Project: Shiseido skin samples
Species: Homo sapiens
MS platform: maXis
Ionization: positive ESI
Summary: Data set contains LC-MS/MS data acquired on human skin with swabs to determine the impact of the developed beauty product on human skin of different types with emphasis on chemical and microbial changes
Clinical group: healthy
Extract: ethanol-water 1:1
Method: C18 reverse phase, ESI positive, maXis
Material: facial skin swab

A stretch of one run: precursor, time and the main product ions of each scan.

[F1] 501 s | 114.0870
114.089	999

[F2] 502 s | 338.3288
97.091	110
100.072	398
139.143	116
151.142	570
176.150	374
184.171	496
197.235	447
210.192	429
223.113	294
265.262	999
282.283	325
300.812	184
303.309	447
304.293	564
321.316	680
322.847	447

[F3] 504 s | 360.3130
162.908	436
167.963	135
178.788	135
190.901	593
226.947	999
309.113	834
314.018	909

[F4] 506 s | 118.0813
78.436	999

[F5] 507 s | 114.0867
102.009	999

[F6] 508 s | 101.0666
101.070	999

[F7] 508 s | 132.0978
89.003	211
97.947	290
98.006	616
100.012	453
100.917	110
111.018	405
116.971	330
118.961	449
132.100	999

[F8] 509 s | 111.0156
88.003	555
92.944	356
94.027	639
97.008	999
101.010	560
109.014	141

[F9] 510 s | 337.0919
98.021	632
162.972	596
201.867	825
211.130	467
268.159	678
279.201	999
309.880	523
317.203	596
335.170	605

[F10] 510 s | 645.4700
99.079	999
117.090	629
120.110	462
177.119	537
184.884	229
203.094	392
215.162	211
284.811	233
308.913	246
338.396	185
378.993	242
382.325	308
420.805	568
424.316	312
476.940	334
480.280	444
483.342	260
643.482	453

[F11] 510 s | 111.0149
99.902	999

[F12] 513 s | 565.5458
162.910	146
195.133	192
248.242	197
281.293	284
282.276	999
299.300	180
300.304	271
309.277	284
310.319	458
311.317	423
312.323	250
322.035	157
327.342	331
347.196	160
371.224	176
446.118	169
499.307	210
542.136	150

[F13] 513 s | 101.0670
100.072	231
100.112	289
101.069	999

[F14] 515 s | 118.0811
75.054	147
85.047	290
85.526	38
118.084	999

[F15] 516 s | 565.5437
135.008	138
281.296	255
282.278	998
282.347	105
283.295	206
284.808	86
299.300	195
300.302	79
307.244	131
309.323	446
309.363	106
310.312	999
311.313	386
327.335	154
340.162	123
361.779	118
375.195	101
475.049	116

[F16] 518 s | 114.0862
113.074	41
113.104	287
114.065	203
114.093	999

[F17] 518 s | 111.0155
100.009	999

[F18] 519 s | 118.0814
102.053	107
118.084	999

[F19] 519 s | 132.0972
86.100	999
116.979	99
120.025	497
132.098	608

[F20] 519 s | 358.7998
188.898	782
190.894	999
191.901	804
208.911	706
215.917	196
244.854	586
274.086	760

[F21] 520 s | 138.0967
83.060	999

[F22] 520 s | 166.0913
141.165	999

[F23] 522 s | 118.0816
102.391	27
118.086	999

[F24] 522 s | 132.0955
86.103	603
87.996	999
97.010	132
111.016	302
115.968	679

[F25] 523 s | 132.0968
86.095	756
132.100	999

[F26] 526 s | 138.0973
119.954	98
121.032	116
138.099	999

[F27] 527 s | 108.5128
100.510	999

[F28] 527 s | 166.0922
96.927	73
108.036	66
123.066	148
124.088	462
125.093	285
137.112	290
149.069	214
166.095	999

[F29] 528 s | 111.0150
99.510	999
99.529	351
100.157	79
101.508	163
108.514	262

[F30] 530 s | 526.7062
177.111	142
190.899	999
190.930	148
191.900	157
193.058	197
208.920	213
319.208	131
347.826	264
398.812	100
524.388	73

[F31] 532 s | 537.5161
135.003	21
240.880	22
255.260	21
281.297	263
282.279	999
283.282	245
284.282	49
299.061	15
299.303	317
299.344	18
300.306	21
301.307	19
310.313	25
370.103	20
496.303	21
499.276	16
521.543	16
535.618	17

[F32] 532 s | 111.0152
74.930	999
100.009	786

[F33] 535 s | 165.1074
116.970	669
120.078	747
123.082	613
124.050	999
138.096	330

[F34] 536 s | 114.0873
114.041	187
114.091	999

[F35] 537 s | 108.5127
86.500	773
100.508	737
106.012	999

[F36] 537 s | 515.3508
167.041	467
190.898	999
199.168	519
208.910	683
223.960	118
235.124	473
240.884	348
248.130	361
260.883	316
285.207	197
389.251	546
408.053	191
468.939	440
495.022	460
498.752	776
513.390	302

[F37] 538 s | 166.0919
83.058	608
97.077	903
125.076	573
147.092	999
156.954	295

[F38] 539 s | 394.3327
166.912	182
169.026	242
251.164	103
254.981	91
313.197	139
322.256	999
323.245	209
325.183	105
337.116	120
337.258	190

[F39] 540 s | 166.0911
111.042	119
120.081	999
148.086	803

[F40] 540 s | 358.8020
158.963	285
190.904	999
230.987	339
236.136	452
256.170	81
281.715	59
317.119	280
326.209	316
340.812	212
357.177	249

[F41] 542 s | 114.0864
86.995	58
96.078	236
114.090	999

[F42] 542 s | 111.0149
110.069	999
110.102	349
111.056	612
111.089	559

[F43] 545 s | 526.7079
190.901	999
191.905	166
208.910	53
209.919	211
310.112	123
401.326	49
426.894	158
439.419	35
501.308	80
506.466	74

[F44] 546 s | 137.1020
97.074	999

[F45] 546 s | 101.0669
100.076	105
101.070	999

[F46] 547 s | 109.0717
109.076	999

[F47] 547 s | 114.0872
113.077	97
114.034	205
114.055	169
114.091	999

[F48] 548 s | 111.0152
110.070	999
110.098	149
111.067	882
111.094	616
111.114	197

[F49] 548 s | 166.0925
124.089	785
125.081	928
149.064	999

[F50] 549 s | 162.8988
116.970	893
138.961	240
162.903	999

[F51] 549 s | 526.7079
82.916	150
96.924	273
154.967	250
157.117	223
184.891	141
190.899	999
192.072	223
192.939	153
208.913	508
239.135	256
333.054	197
337.202	156
415.803	159
431.359	138
483.336	153
507.273	150
525.016	153
525.184	194

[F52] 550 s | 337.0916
170.963	970
283.095	999
321.309	390
335.223	495

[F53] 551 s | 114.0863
114.068	108
114.090	999

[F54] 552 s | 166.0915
124.085	999
126.063	147
137.105	455

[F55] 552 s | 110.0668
90.506	103
108.516	85
110.070	999

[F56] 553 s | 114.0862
96.079	79
114.090	999

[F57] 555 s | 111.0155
88.055	87
100.013	999
100.911	68
106.011	402

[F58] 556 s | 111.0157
90.508	225
99.513	999
99.749	50
100.510	344
108.515	646
109.512	332

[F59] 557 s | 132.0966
86.096	999
111.021	539
115.968	577
132.099	455

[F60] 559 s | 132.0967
86.094	999
111.017	259
114.089	106
116.971	367

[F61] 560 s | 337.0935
126.071	999
162.102	575
183.170	623
255.081	591
266.105	416
299.056	663
318.962	472

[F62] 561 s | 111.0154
110.067	999
111.062	740
111.088	199

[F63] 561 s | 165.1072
83.063	902
124.087	999
125.081	822
148.085	513
151.941	531

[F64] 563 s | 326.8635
90.979	769
158.965	999
175.952	248
200.138	248
208.909	212
216.149	371
245.874	447
259.126	362
267.978	159
269.917	327
279.898	239
308.957	234
325.267	199

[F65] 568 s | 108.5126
108.078	999
108.514	714

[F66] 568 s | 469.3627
80.946	999
134.081	634
175.132	589
190.903	455
236.023	358
287.181	544
289.785	403
301.906	552
303.067	500
303.095	395
346.162	470
350.166	134
354.941	358
402.012	611
412.100	500
467.831	522

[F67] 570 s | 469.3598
132.988	999
251.116	890
284.807	951
287.177	807
336.809	602
418.446	217
451.315	566

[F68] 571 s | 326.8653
90.975	999
124.086	276
158.961	537
159.966	89
162.102	234
176.963	200
188.957	231
190.897	211
194.864	56
197.078	365
214.106	211
245.881	142
271.141	206
279.905	184
325.270	192

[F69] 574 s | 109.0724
108.077	251
109.076	999
109.475	37

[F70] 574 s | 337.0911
179.863	214
208.906	821
210.124	880
210.959	701
220.010	214
229.156	999
255.097	785
297.972	678

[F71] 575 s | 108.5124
108.056	999

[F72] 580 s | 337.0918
82.948	758
107.033	782
132.984	999
211.100	691
277.869	158
280.132	333
284.118	466
291.208	549
317.179	549
319.226	483
335.187	749

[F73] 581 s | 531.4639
124.087	400
142.937	999
144.935	347
160.938	285
192.901	396
206.894	239
324.170	239
363.919	429
364.895	211
482.706	103
511.287	466
512.279	413
513.244	301
515.292	293
529.068	264
529.286	198
529.320	239
529.490	429

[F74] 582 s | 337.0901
117.087	686
216.053	194
249.101	984
316.992	984
335.212	999
